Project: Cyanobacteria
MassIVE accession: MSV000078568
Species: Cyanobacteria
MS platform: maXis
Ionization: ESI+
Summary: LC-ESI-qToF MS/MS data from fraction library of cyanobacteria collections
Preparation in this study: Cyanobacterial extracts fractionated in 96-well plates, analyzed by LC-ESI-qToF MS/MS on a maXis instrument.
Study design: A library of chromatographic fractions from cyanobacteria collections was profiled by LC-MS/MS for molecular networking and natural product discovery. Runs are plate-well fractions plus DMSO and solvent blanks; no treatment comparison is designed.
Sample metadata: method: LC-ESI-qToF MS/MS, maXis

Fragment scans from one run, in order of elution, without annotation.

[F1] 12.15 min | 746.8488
226.945 5
693.346 10
709.377 100
710.381 31
711.378 12
746.843 10

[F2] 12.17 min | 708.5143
226.948 13
294.016 7
345.153 10
439.204 23
495.263 100
496.269 32
507.135 7
551.326 49
552.327 21
663.449 40
664.455 35
705.430 8
706.119 7
708.506 76

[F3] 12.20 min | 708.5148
226.949 16
439.204 32
440.204 8
495.265 100
496.267 42
497.259 9
551.327 63
552.328 21
553.336 9
607.389 17
608.392 10
663.453 54
664.454 34
708.513 80

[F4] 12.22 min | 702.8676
158.964 39
226.952 100
227.956 13
289.102 22
294.944 11
362.922 50
430.912 82
439.204 16
495.259 16
498.896 11
551.328 19
566.887 27
607.390 15
663.451 11

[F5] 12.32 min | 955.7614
226.952 41
294.940 11
321.242 8
337.279 9
362.927 11
435.054 8
566.894 11
578.042 8
651.884 8
657.500 35
658.500 12
685.439 8
811.293 9
955.755 100

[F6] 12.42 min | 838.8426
158.963 20
226.952 100
294.943 13
362.926 21
430.913 29
498.901 28
499.896 8
566.892 76
634.879 26
702.863 47
703.870 11
704.879 8
770.841 17
835.608 7

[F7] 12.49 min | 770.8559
106.099 6
158.065 6
158.964 36
160.966 7
226.953 100
362.925 18
430.914 32
431.920 7
498.905 53
499.914 9
566.888 26
634.880 10
635.881 8
768.817 6
